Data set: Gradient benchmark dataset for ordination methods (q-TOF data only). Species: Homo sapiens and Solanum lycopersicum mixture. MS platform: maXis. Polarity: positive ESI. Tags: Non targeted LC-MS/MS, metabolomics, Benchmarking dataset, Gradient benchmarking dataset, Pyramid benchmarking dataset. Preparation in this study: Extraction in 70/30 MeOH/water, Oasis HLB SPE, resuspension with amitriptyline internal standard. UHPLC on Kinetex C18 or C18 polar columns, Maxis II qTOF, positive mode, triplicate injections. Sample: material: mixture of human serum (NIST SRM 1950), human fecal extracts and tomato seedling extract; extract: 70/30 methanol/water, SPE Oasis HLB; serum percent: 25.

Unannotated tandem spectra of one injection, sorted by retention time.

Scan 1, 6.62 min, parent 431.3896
134.095  17
136.111  29
148.113  22
161.132  47
180.101  16
192.103  29
231.090  11
255.212  40
273.223  83
302.285  26
304.300  18
361.172  10
368.329  32
370.347  100
371.349  22
387.374  24
414.337  79
415.333  21

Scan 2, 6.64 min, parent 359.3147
93.069  22
95.085  46
105.069  18
107.085  61
109.101  49
119.085  27
121.101  65
133.101  28
135.117  100
147.116  34
149.133  83
161.133  24
163.147  44
175.148  24
177.127  24
189.165  25
195.138  33
249.185  21

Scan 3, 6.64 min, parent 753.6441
135.117  6
149.133  12
163.149  10
177.164  8
181.122  5
191.180  5
195.138  14
203.179  4
209.154  8
223.169  5
245.227  5
249.186  10
263.201  9
323.274  14
341.284  17
342.287  5
359.294  100
360.298  30

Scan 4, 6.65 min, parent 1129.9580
195.138  4
323.273  5
341.284  15
342.288  4
359.294  100
360.298  25

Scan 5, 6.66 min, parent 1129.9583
149.132  3
195.138  4
209.154  3
249.185  3
263.201  3
323.274  5
341.284  14
342.288  4
359.294  100
360.298  24

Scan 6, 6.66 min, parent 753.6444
135.116  7
149.132  11
163.148  10
177.164  8
181.122  5
191.180  4
195.138  13
209.153  8
223.170  5
235.170  4
245.227  5
249.185  9
263.200  9
323.274  12
341.284  17
342.287  5
359.294  100
360.298  27

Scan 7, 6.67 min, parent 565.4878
95.085  15
109.100  12
135.116  29
149.133  43
163.148  24
165.091  18
177.164  18
181.123  20
189.163  12
195.139  33
209.154  19
245.225  11
249.184  19
263.201  19
323.274  19
341.284  19
359.294  100
360.297  24

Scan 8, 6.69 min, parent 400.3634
85.027  44
95.085  24
107.085  43
109.100  42
121.101  40
135.115  66
147.117  30
149.133  100
161.131  25
163.149  29
175.148  29
177.164  28
195.137  31
213.163  25
249.183  21
323.275  39
341.283  24
359.296  34

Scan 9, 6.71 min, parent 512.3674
135.115  26
136.038  15
147.117  14
149.133  20
154.050  18
163.148  19
177.128  43
177.164  16
189.163  14
191.144  15
218.079  17
236.093  48
250.106  14
323.273  54
324.275  16
341.283  60
494.326  100
495.328  32

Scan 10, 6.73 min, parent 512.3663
121.101  15
135.116  29
136.039  15
147.116  14
149.132  28
154.050  23
163.148  19
177.127  37
189.163  15
218.082  17
236.092  44
250.108  14
318.170  14
323.273  46
341.284  56
342.288  16
494.327  100
495.329  31

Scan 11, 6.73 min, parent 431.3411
115.036  22
133.101  31
147.116  29
151.075  22
161.132  24
173.133  47
185.133  25
187.149  42
199.150  26
255.212  52
273.223  60
281.226  44
299.236  100
384.327  63
395.296  52
401.351  53
413.305  46
429.319  92

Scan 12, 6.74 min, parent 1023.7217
323.274  6
341.284  15
342.287  4
494.326  100
495.329  32
496.334  5
512.337  56
513.341  19
514.342  3

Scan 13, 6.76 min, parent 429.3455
115.036  54
134.060  27
147.118  55
151.075  42
152.068  47
159.116  30
161.132  100
171.120  23
173.131  34
187.148  30
191.108  23
217.160  24
271.204  25
281.228  23
289.219  44
299.235  71
395.293  24
413.304  45

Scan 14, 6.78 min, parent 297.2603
91.053  27
93.070  25
95.085  31
97.064  15
105.070  56
107.085  19
109.103  13
119.086  35
121.101  28
131.086  17
145.101  18
147.116  100
153.126  14
163.112  16
163.148  11
165.128  16
181.158  11
243.213  13

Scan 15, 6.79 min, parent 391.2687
95.087  45
133.097  31
137.097  34
148.043  37
161.013  45
174.995  43
175.028  48
177.088  37
185.015  48
189.001  52
203.024  42
225.043  100
229.052  39
255.073  59
267.076  38
331.230  68
351.168  54
353.204  52

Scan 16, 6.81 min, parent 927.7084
271.123  5
335.190  16
336.194  3
353.200  100
354.204  19
371.212  15
631.424  70
632.427  26
633.425  5

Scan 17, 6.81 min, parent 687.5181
319.225  46
320.228  9
331.225  4
353.163  4
391.246  100
392.249  20
393.251  4

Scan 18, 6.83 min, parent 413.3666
109.104  4
123.076  4
145.099  3
147.117  5
149.101  3
151.075  100
152.079  11
163.111  3
165.093  4
177.091  6
191.108  48
192.106  5
205.121  10
353.198  4
354.208  3

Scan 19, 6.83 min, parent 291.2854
81.069  22
93.070  23
95.086  32
105.071  26
107.085  72
109.100  45
121.100  51
123.117  50
133.100  23
135.117  33
137.131  25
147.117  37
149.132  100
161.132  35
163.148  55
175.149  23
203.181  46
217.198  29

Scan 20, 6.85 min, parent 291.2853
91.054  25
93.069  43
95.086  65
105.068  25
107.085  92
109.101  75
119.085  42
121.101  64
123.117  61
133.101  29
135.116  39
147.117  46
149.133  100
161.131  30
163.148  55
177.163  34
191.179  26
203.180  47

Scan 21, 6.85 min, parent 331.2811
91.052  7
93.072  3
95.088  4
96.089  3
105.073  3
109.101  5
117.068  4
119.085  100
120.090  5
149.131  8
161.134  7
183.030  4
203.182  6
212.236  14
273.251  6

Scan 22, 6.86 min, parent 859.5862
95.090  40
135.120  46
355.193  41
357.241  63
367.701  34
391.247  39
400.285  34
414.267  49
416.228  56
463.297  78
487.383  36
489.301  44
490.950  35
491.317  38
493.308  100
507.262  45
551.312  39

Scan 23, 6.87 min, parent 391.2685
98.975  7
108.045  10
109.099  8
110.056  10
120.059  8
136.038  11
189.959  7
191.007  8
215.180  8
225.045  11
226.056  11
331.223  100
332.234  7
339.224  8
347.234  15
374.299  15
389.224  9
389.258  9

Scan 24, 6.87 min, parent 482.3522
98.984  3
131.086  3
155.014  8
173.023  4
173.133  8
187.149  21
188.154  4
191.178  5
233.155  7
245.153  5
247.170  6
250.074  4
310.311  16
311.315  4
341.305  100
342.309  26

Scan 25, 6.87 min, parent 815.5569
184.076  24
191.180  29
319.223  35
339.194  21
347.193  58
348.192  39
349.189  19
365.205  22
391.246  100
407.211  54
419.273  22
552.541  50
553.542  29

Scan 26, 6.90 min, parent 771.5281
105.069  60
155.073  100
165.095  60
193.044  77
271.153  75
339.219  66
391.245  92
397.267  88
401.216  64
437.189  99

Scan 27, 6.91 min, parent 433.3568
135.116  4
145.102  6
147.117  11
151.074  3
159.114  7
161.134  17
173.133  6
191.109  3
255.211  100
256.215  26
273.220  78
274.226  13
357.279  6
397.309  3
415.321  11
416.324  4

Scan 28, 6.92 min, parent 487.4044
133.100  3
136.040  5
152.033  3
164.037  14
166.049  9
232.061  25
233.063  6
250.026  5
250.071  100
251.077  16
252.075  5
265.097  4
370.246  5
388.250  11
431.244  6
449.261  8

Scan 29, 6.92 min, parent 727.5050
121.098  21
285.117  24
299.144  25
351.157  26
353.165  36
353.199  23
357.235  45
361.268  25
369.177  29
371.180  20
389.178  23
389.226  21
391.243  100
393.226  27
393.256  33
429.318  32
467.375  27
725.467  29

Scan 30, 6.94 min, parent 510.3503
119.085  37
135.117  47
136.038  43
147.117  33
149.133  49
154.047  24
161.132  22
170.155  21
175.145  21
177.127  60
189.166  27
201.163  41
218.080  20
229.191  23
236.094  40
339.266  36
492.312  100
493.315  22

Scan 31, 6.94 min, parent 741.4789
93.070  28
149.097  21
219.213  57
319.226  35
339.264  18
357.284  26
401.219  17
683.432  100
684.433  24
739.452  25

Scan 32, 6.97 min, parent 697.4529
357.242  3
359.259  4
361.271  100
362.276  17
639.407  5

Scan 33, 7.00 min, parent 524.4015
104.106  16
124.999  5
184.073  100
185.077  5
341.304  3
506.361  3

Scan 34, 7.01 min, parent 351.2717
98.974  100
109.101  58
116.986  51
121.099  20
131.084  19
133.100  20
134.995  32
145.098  26
149.131  20
153.012  24
173.130  39
177.005  25
179.142  20
188.113  20
243.209  28
261.230  21
291.239  36
295.188  19

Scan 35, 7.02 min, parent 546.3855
104.106  24
146.982  26
184.073  4
216.977  3
341.305  20
342.312  5
443.254  4
487.278  100
488.282  25
489.284  4

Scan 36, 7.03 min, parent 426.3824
85.028  100
95.081  9
107.085  14
109.101  23
121.100  25
139.111  12
144.101  71
149.132  13
150.971  10
161.134  14
247.246  16
255.163  11
265.251  17
283.192  8
311.217  8
324.327  76
325.328  9
367.285  31

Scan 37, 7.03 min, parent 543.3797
104.106  60
105.112  6
121.064  4
125.002  4
146.981  18
184.074  7
216.979  9
228.985  4
232.058  4
240.098  5
247.204  6
322.963  5
341.308  25
342.310  4
487.280  100
488.282  12
506.363  8
541.327  7

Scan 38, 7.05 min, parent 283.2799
91.055  30
93.070  75
95.085  56
97.066  29
97.103  38
107.085  100
109.102  37
111.079  37
111.116  18
121.101  73
123.116  18
125.093  25
135.117  89
136.123  21
139.111  20
149.134  45
163.149  34
177.167  26

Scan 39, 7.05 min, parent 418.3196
108.045  14
110.058  7
121.102  10
136.038  100
137.043  13
152.035  39
154.050  19
180.029  8
204.065  11
218.083  15
222.076  9
232.096  12
236.090  12
246.112  11
250.107  10
264.124  7
278.140  9
400.278  8

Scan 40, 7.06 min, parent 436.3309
136.039  98
152.034  39
154.050  38
180.029  14
204.065  13
218.082  15
222.077  12
232.098  16
236.091  17
246.113  11
250.108  17
260.127  10
264.123  17
278.139  15
292.155  11
400.285  27
418.295  100
419.299  25

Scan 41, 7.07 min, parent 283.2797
81.069  19
91.053  22
93.069  79
95.085  94
97.064  51
97.101  36
107.085  93
109.100  50
111.079  30
121.101  88
125.095  21
135.116  100
139.112  28
149.131  59
153.126  16
163.148  20
177.165  20
191.179  16

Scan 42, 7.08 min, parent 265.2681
79.056  17
91.053  29
93.070  63
95.085  100
97.066  32
97.099  15
107.085  79
108.088  19
109.101  68
111.079  17
121.101  77
123.117  16
135.115  49
149.132  52
163.148  31
177.163  24
191.179  16
247.243  35

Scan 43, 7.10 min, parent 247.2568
77.039  8
79.053  14
91.053  57
93.068  51
95.085  42
105.069  21
107.085  100
109.101  23
119.087  12
121.100  81
135.116  59
136.119  17
149.130  31
150.137  10
163.146  10
177.163  12
191.180  27
205.196  8

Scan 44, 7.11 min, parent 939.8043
339.221  11
357.231  44
358.234  8
375.242  19
376.245  4
639.485  100
640.489  36
641.491  8

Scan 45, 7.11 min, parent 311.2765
79.055  13
81.069  16
91.054  13
92.057  4
93.068  22
95.084  100
96.090  8
97.065  7
97.103  6
107.084  28
108.091  8
109.101  55
111.079  4
121.099  35
122.102  5
123.117  10
135.116  21
149.131  8

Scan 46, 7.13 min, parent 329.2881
79.053  8
81.068  18
91.052  12
93.070  24
95.085  100
96.089  6
97.099  5
107.084  24
109.101  55
110.102  4
121.101  37
123.116  12
135.117  24
149.131  7
163.149  3
233.225  3
240.268  7
251.233  4

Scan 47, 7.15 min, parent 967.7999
339.221  12
357.231  51
358.237  9
375.242  27
376.246  4
639.484  31
640.488  12
667.480  100
668.486  40
669.487  10

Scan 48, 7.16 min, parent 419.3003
105.071  12
125.018  21
136.040  23
137.058  100
150.931  11
152.035  12
165.090  48
166.092  14
177.088  25
183.061  16
190.092  12
207.104  15
295.153  12
317.242  45
339.220  35
341.247  32
357.233  13
359.257  38

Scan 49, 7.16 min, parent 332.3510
91.053  55
98.975  3
105.070  6
110.104  3
119.086  9
212.237  3
240.269  100
241.273  22

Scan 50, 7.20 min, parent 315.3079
79.056  13
81.069  20
91.054  16
93.070  71
95.086  100
96.087  13
97.066  8
97.102  14
105.071  8
107.085  58
109.100  100
110.104  17
111.114  12
121.101  81
122.105  11
123.116  31
135.116  66
149.131  20

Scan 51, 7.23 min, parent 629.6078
95.085  54
109.101  59
111.116  12
121.101  56
123.116  29
135.116  59
137.133  16
149.132  40
151.147  10
163.149  16
165.161  10
179.179  10
219.211  11
261.258  100
262.261  17
279.268  46
280.271  11
297.278  41

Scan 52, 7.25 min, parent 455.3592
93.071  16
115.037  100
135.120  16
137.064  17
144.961  15
147.119  21
151.112  15
161.135  15
201.164  17
227.185  30
253.193  36
271.201  58
272.209  24
295.196  21
321.282  18
333.152  15
355.215  14
363.288  32

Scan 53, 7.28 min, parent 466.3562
98.984  4
155.006  3
165.091  10
166.094  4
294.256  3
294.317  100
295.318  23
312.326  25
392.290  5
448.318  4
463.307  9
464.308  11

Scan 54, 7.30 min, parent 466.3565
155.011  5
294.316  100
295.318  25
312.326  24
313.329  7
392.291  7

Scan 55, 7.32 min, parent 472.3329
134.059  13
135.115  4
153.045  4
160.040  8
178.050  49
179.054  6
196.060  100
197.066  12
238.071  7
316.298  5
354.243  7
372.249  8
373.254  3

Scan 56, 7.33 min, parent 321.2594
87.046  7
91.051  9
95.049  29
105.071  9
109.100  7
113.060  100
117.070  9
119.085  11
133.101  6
134.101  6
143.086  11
145.104  13
147.115  8
148.126  6
165.091  19
175.144  7
185.121  6
215.108  6

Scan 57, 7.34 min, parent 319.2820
91.054  9
93.069  7
95.049  36
95.083  5
105.068  10
107.084  5
113.059  100
114.061  5
117.070  7
119.086  7
121.102  4
131.084  8
133.101  8
139.073  4
145.099  9
147.113  5
165.090  18
223.171  5

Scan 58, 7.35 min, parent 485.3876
144.083  11
145.085  5
187.071  5
188.071  7
321.275  100
322.279  19
323.278  5
483.342  4

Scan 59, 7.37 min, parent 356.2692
95.083  17
98.975  100
99.980  6
105.069  10
107.084  15
113.058  6
116.985  40
121.106  7
134.997  29
135.118  12
147.118  6
149.136  8
153.000  7
179.113  10
189.114  9
277.256  9
333.210  53
334.215  12

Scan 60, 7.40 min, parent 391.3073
109.063  5
121.065  4
137.059  100
138.062  12
163.074  12
164.081  4
165.090  26
177.091  68
178.095  9
191.107  24
205.125  4
373.274  5

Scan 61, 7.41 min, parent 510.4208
86.097  7
98.984  4
104.106  78
105.112  4
124.998  19
155.011  7
181.028  6
184.073  100
185.076  9
508.359  3

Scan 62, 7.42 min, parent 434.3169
81.071  5
95.081  6
107.084  10
108.044  7
109.101  7
123.117  12
136.039  100
137.042  14
141.126  16
152.035  5
154.049  31
161.132  7
165.167  5
199.113  9
245.227  9
253.255  10
276.159  9
416.281  11

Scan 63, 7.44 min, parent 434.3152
95.086  8
107.085  6
108.043  7
109.100  6
123.116  9
133.101  4
136.039  100
137.042  8
141.128  13
147.115  4
154.050  36
235.242  4
245.226  6
253.253  5
263.236  5
276.159  6
398.268  4
416.281  10

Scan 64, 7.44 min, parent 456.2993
145.101  3
165.092  9
421.295  4
438.263  100
439.262  34

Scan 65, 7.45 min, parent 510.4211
86.095  5
104.106  60
105.109  3
124.999  19
181.026  19
184.074  100
185.080  10
240.100  8
508.372  14

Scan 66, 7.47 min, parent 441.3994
107.086  17
109.102  11
115.037  9
121.101  9
133.099  11
149.093  10
159.116  14
161.133  19
163.149  11
165.091  100
173.131  12
175.149  15
189.163  15
191.179  9
201.169  9
203.181  11
205.121  12
439.308  39

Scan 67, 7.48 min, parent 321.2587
91.055  47
95.048  39
95.085  33
105.069  58
107.085  30
113.059  100
117.070  30
119.085  55
121.100  50
131.085  50
133.100  45
145.101  72
147.117  49
159.116  45
171.116  32
173.133  36
175.150  31
185.133  28

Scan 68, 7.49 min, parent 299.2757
91.055  22
95.084  71
97.099  37
105.069  63
107.084  57
109.101  100
119.085  32
121.100  21
123.116  78
133.099  38
141.127  82
147.117  42
149.131  21
171.118  19
183.171  18
235.240  19
245.226  29
263.237  23

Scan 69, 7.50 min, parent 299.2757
79.053  18
81.067  38
91.053  28
93.070  18
95.084  91
97.101  28
105.069  38
107.085  61
109.100  100
119.086  27
121.101  24
123.117  77
133.101  45
141.127  63
147.114  24
175.148  17
245.227  15
253.254  15

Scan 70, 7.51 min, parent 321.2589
91.055  40
93.070  25
95.047  58
105.068  27
107.085  33
113.060  100
117.070  36
119.083  41
131.085  54
133.101  38
143.083  29
145.101  46
147.117  69
157.102  26
159.118  28
161.132  35
173.136  27
189.164  32

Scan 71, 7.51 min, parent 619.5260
321.240  100
322.243  20

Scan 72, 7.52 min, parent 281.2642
79.053  12
81.069  38
91.054  42
93.068  20
95.085  100
97.065  10
105.069  51
107.085  63
108.088  10
109.101  82
119.085  46
121.100  32
123.116  34
133.101  29
135.116  13
147.116  30
161.133  15
189.160  10

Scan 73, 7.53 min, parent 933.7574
337.205  4
355.216  29
356.219  5
373.227  17
374.228  3
635.454  100
636.458  39
637.462  8

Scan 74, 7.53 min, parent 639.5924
109.102  10
121.101  10
123.117  10
135.117  10
141.128  31
149.133  7
161.133  7
235.243  7
245.228  21
253.254  28
263.237  21
281.249  25
287.274  9
299.259  100
300.262  21
305.285  7
323.295  16
343.223  10
